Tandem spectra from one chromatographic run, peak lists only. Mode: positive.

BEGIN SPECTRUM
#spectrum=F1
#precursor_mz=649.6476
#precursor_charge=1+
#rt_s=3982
Ion m/z;Int.
141.0951;196
155.1778;283
169.0893;362
179.2234;40
183.1003;308
184.0968;275
197.1627;378
211.2317;284
225.1712;267
239.1788;548
253.2052;415
257.2284;92
267.2709;303
281.2704;174
295.2897;120
297.2283;560
337.3651;436
339.3604;81
363.3196;61
367.4160;43
375.4331;860
393.3890;999
394.3687;45
593.4893;111
619.8818;59
630.7717;131
631.6361;433
632.6563;215
END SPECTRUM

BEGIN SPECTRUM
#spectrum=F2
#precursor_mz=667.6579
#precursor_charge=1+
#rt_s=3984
Ion m/z;Int.
244.2022;44
283.2291;297
310.3760;146
312.3663;60
327.1504;80
357.7178;47
385.2966;61
394.3455;37
407.7703;52
501.1428;35
523.6083;41
533.3694;37
539.2656;92
540.4396;33
543.6133;496
544.5303;267
551.4218;54
555.5154;39
596.0542;35
598.5092;40
608.4620;42
611.5185;201
612.4210;34
632.7277;41
635.0432;111
649.7616;999
650.7538;117
659.2317;585
END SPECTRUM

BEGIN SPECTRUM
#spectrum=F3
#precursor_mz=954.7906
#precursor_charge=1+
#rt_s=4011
Ion m/z;Int.
111.8671;117
142.1704;110
143.0896;109
173.9262;118
189.8553;91
234.8952;105
280.8168;103
297.2481;96
351.2286;221
385.7025;110
436.6972;99
460.6686;115
474.9821;98
492.1243;102
540.5951;105
603.5397;144
604.5330;302
626.5178;384
649.5129;199
650.5229;369
660.7356;99
671.5034;472
672.5038;999
725.1420;93
761.3452;101
836.7207;97
873.7977;117
END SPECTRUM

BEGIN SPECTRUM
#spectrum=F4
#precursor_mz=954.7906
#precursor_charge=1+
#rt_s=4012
Ion m/z;Int.
351.2189;55
352.2360;45
603.6041;36
604.6683;34
609.5434;660
625.5452;343
626.5656;541
627.6027;41
649.5919;33
650.6069;65
671.5468;525
672.5351;999
673.5886;54
697.5709;613
698.6829;44
937.8231;320
END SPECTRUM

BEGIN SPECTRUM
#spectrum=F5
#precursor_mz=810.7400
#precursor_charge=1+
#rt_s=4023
Ion m/z;Int.
184.0470;172
509.5453;94
510.5109;176
511.5315;144
522.5429;73
523.5313;276
524.5368;374
525.5541;414
535.5267;161
536.5326;514
537.5421;999
538.5453;380
539.5293;397
549.5801;82
550.5430;297
551.5651;519
552.5469;112
553.5588;147
563.5671;102
564.5629;400
565.5955;656
625.5811;105
627.6248;66
630.6829;206
648.7581;104
751.6122;352
752.5999;92
793.7791;238
END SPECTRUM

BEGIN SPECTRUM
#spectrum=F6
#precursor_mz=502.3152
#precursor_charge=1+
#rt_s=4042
Ion m/z;Int.
264.3313;117
361.2195;345
415.3336;61
431.4908;47
445.4218;50
446.4000;39
466.5446;30
483.7414;132
484.5040;245
485.4041;999
494.0165;31
END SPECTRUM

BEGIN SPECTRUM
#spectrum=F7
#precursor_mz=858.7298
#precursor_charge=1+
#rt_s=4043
Ion m/z;Int.
184.0276;836
283.0077;170
339.3628;71
501.5142;92
502.5141;57
519.5196;37
529.6106;58
530.6395;50
573.5840;50
574.8618;51
575.5677;999
576.5446;874
577.5643;131
599.5394;90
601.6518;82
602.5848;62
603.5896;624
604.5961;558
673.6668;73
696.6686;39
717.7534;48
771.5422;40
799.6423;33
839.8126;241
840.8344;232
841.7340;87
END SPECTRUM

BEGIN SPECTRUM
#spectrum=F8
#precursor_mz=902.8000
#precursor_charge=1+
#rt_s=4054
Ion m/z;Int.
577.5773;43
578.5835;37
579.5869;42
601.5848;182
602.5908;756
603.5850;999
604.5890;279
605.5823;300
631.6302;31
647.5614;54
867.8406;94
885.8443;922
END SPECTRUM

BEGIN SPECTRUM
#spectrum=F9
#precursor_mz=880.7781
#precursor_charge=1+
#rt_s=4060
Ion m/z;Int.
535.5433;357
575.5698;92
576.5560;56
577.5474;32
597.5535;999
598.5422;638
599.5598;311
600.5786;164
601.5958;32
603.6104;38
604.6058;34
609.5953;58
623.5719;420
624.5743;228
625.5815;369
626.5860;264
821.7109;64
863.8165;186
END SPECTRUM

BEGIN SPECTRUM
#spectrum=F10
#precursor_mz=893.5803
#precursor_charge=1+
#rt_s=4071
Ion m/z;Int.
339.9771;97
501.5490;657
502.2056;31
519.5774;999
611.5589;75
636.7031;46
876.0176;50
876.6526;69
END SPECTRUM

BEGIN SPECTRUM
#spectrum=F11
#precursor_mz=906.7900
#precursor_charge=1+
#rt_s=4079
Ion m/z;Int.
111.0533;135
156.8375;141
184.0728;927
247.2296;142
261.7407;159
277.6918;158
321.3885;174
350.4052;146
384.6953;170
384.9130;173
453.3348;190
540.9024;206
578.5234;342
599.4913;314
600.4990;422
601.5263;210
602.5206;784
623.4938;467
624.5043;999
628.5404;427
649.5210;248
650.5101;490
746.8044;169
END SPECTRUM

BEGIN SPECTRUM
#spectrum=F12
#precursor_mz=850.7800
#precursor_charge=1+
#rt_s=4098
Ion m/z;Int.
537.6010;36
548.5673;37
549.5375;242
550.5451;420
551.5518;777
552.5446;336
553.5494;318
563.5972;59
565.6350;30
575.5584;148
576.5627;507
577.5628;999
578.5740;352
579.5679;503
580.5432;44
581.6116;38
591.6591;36
604.5877;86
605.6135;158
832.5872;46
833.7994;230
END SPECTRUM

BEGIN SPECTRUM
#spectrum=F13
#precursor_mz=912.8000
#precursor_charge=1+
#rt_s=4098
Ion m/z;Int.
95.0852;75
184.0733;476
195.0527;53
211.1979;61
225.0527;53
283.0185;999
284.0226;190
431.5297;57
445.5177;60
486.9849;57
514.4470;58
533.5384;52
565.5251;116
568.8820;58
630.5491;117
652.5377;90
843.4080;55
895.8678;54
END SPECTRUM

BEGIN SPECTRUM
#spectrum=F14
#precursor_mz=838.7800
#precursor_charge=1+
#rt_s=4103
Ion m/z;Int.
524.5223;78
525.5289;61
536.5115;40
537.5346;183
538.5425;444
539.5579;443
549.5673;37
550.5285;125
551.5512;257
552.5598;328
553.5721;362
563.5612;238
564.5563;809
565.5511;999
566.5357;74
567.6440;60
577.5959;86
578.5792;329
579.5674;364
591.5780;35
592.5782;138
593.5858;211
653.6088;123
821.8351;184
END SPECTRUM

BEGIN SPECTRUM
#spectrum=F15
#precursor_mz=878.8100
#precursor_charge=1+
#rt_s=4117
Ion m/z;Int.
550.5396;38
551.5324;35
577.5964;284
578.5881;969
579.5579;999
580.2083;55
603.5955;94
604.6025;372
605.5866;505
861.8593;283
END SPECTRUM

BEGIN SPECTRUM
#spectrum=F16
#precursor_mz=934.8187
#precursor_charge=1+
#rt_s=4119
Ion m/z;Int.
283.0828;62
287.0186;50
311.2727;53
587.7062;112
589.5793;999
604.7121;40
605.5887;54
606.7166;39
625.6016;71
626.5622;90
628.6203;42
629.6673;43
630.6317;91
635.6561;178
648.6118;44
649.6792;164
650.5256;93
651.6633;422
652.7045;243
663.0152;48
663.7571;42
674.6672;383
675.6858;241
678.5801;39
875.8481;48
899.7361;49
916.8729;59
917.9550;919
END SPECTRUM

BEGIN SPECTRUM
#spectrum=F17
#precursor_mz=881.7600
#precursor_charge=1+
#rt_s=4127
Ion m/z;Int.
577.5781;105
599.5645;999
600.5753;95
603.6005;49
624.6118;37
625.5850;454
626.5799;50
END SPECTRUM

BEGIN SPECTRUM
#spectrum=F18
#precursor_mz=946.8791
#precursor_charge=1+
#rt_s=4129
Ion m/z;Int.
465.2625;37
469.5737;31
577.6074;63
607.5934;38
613.7021;32
614.7404;85
617.8207;33
620.4746;30
626.7546;47
627.7303;127
628.4647;54
649.9401;37
650.7328;33
662.6353;77
663.6207;70
664.6207;124
673.7744;75
675.8053;64
676.7054;85
690.7134;54
691.7109;41
703.6982;43
810.8137;130
818.6254;37
890.8272;30
928.5226;175
929.6666;217
946.8889;999
END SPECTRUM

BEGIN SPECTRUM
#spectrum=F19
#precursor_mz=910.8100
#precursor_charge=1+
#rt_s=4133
Ion m/z;Int.
95.0852;43
161.0765;39
164.9957;36
184.0730;88
226.9415;49
254.2886;36
265.0080;52
283.0185;999
284.0214;163
313.2522;243
314.2564;114
341.3036;83
371.1054;37
467.7357;38
497.7163;42
605.5326;99
606.5494;79
626.5076;57
627.5134;89
628.5316;150
650.5104;89
713.6728;49
770.9305;42
784.7717;39
808.5432;50
END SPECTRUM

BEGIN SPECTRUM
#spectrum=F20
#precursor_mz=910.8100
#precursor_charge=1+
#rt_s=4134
Ion m/z;Int.
282.9706;233
286.9808;46
313.2427;111
314.2577;73
369.3124;42
563.5800;47
564.6083;98
565.6240;95
579.5478;165
580.5877;215
605.6619;65
606.5900;54
625.5812;123
626.5613;386
627.5488;335
628.5651;387
649.6184;160
650.5643;999
651.6973;72
653.7080;114
654.6219;209
892.7595;289
893.8372;155
910.8123;974
END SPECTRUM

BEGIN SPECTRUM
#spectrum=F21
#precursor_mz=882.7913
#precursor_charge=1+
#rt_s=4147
Ion m/z;Int.
170.9835;221
184.0723;754
284.2762;218
402.0929;245
475.8818;256
521.3290;245
578.5222;698
579.5278;910
599.5052;494
600.5048;657
601.5103;999
604.5310;306
605.5291;409
626.5152;441
627.5179;443
END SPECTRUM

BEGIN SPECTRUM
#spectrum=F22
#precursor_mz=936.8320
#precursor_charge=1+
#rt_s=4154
Ion m/z;Int.
283.1460;83
313.2999;74
551.6671;32
589.6716;342
590.6732;34
591.7000;75
605.5767;53
628.6535;32
635.6671;30
637.6731;170
650.6610;41
651.5485;132
652.7114;183
653.6058;123
654.6949;74
676.6827;249
677.6463;59
901.7906;37
918.7531;124
919.8923;999
921.0068;41
END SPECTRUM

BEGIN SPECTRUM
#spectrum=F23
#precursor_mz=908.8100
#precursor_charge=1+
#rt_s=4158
Ion m/z;Int.
283.0851;45
563.6994;251
597.3484;37
598.5676;38
599.6028;65
600.5919;143
602.5797;63
603.6284;41
604.6061;63
607.6878;37
609.6826;43
623.5837;218
624.5544;455
625.5475;488
626.5631;999
627.6309;214
628.6550;284
648.5812;115
649.5395;158
650.6030;43
651.6694;172
652.6598;169
654.8055;42
890.3689;36
891.7282;242
END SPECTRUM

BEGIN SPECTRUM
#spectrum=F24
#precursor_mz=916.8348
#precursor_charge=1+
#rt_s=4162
Ion m/z;Int.
589.5653;113
603.5835;510
617.5809;930
618.2838;33
631.6148;88
634.5819;52
899.8735;261
916.8442;999
END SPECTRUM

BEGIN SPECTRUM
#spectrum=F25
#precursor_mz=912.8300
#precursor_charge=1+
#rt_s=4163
Ion m/z;Int.
282.9960;157
351.3112;37
553.4010;38
554.6907;102
563.7361;110
564.6951;121
565.6946;134
572.6378;45
585.7153;73
605.7488;75
606.6718;123
613.6881;60
627.6858;365
628.7089;999
629.6904;195
630.7155;325
631.6982;51
651.6063;122
652.6837;647
653.6741;57
655.7282;61
656.7092;155
670.6802;45
800.7664;118
814.8579;58
894.8829;691
895.8737;770
897.0090;41
END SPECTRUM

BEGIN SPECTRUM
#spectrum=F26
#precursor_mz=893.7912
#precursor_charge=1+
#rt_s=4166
Ion m/z;Int.
295.2372;31
313.2582;158
369.2910;50
563.5953;999
564.2836;46
578.5836;32
579.5868;45
580.6011;36
592.6068;61
593.5994;88
594.5921;74
611.5858;474
619.6547;41
620.6904;31
637.6272;74
651.5996;257
653.6085;174
875.8487;87
876.8787;52
END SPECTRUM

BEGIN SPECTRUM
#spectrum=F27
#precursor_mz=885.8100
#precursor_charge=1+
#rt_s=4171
Ion m/z;Int.
537.5786;210
538.5694;369
563.5851;34
564.6003;61
601.5522;44
603.6005;33
611.5999;70
612.6069;173
625.5856;56
626.5673;60
628.6208;48
629.6572;37
867.9389;62
868.8644;999
END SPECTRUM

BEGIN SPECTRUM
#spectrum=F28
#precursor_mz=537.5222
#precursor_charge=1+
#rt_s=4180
Ion m/z;Int.
99.0596;87
113.1417;84
123.1097;83
127.0433;112
137.0695;82
141.1255;157
151.1738;60
155.1019;216
169.1411;149
179.2285;47
183.1712;97
221.1505;55
225.1974;363
239.2159;186
253.2586;51
257.3214;57
263.2613;259
281.2376;999
282.2915;155
290.2843;108
297.2723;245
299.3324;43
308.3464;178
504.1878;189
505.1127;59
518.7996;61
519.9879;919
521.1412;143
END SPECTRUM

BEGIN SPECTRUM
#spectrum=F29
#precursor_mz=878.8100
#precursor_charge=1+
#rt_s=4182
Ion m/z;Int.
551.5563;40
552.5440;34
553.5684;33
575.5091;46
576.5700;141
577.5777;516
578.5667;746
579.5746;999
580.5791;184
581.5887;156
591.5676;54
603.6087;90
604.5966;374
605.6027;636
606.6166;71
607.6066;92
861.8464;237
878.8062;37
END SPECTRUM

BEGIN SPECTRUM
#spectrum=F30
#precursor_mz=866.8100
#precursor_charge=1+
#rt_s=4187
Ion m/z;Int.
551.6040;83
552.5938;200
553.5985;207
563.5968;73
564.5955;259
565.6102;415
566.6016;528
567.6063;554
577.5971;134
578.6078;507
579.6149;645
580.5951;134
581.6110;135
591.6403;209
592.6270;764
593.6213;999
606.6489;89
607.6316;119
621.6838;32
849.8851;245
END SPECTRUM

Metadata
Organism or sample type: Homo sapiens
Instrument: LTQ Orbitrap Velos
Preparation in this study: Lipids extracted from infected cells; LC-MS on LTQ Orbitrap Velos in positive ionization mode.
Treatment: icSARS-CoV delta ORF6 mutant infection
Material: cells
Time: 48 h post-infection
Dose: MOI 5
Method: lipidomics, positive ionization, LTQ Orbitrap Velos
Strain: 2B4
Data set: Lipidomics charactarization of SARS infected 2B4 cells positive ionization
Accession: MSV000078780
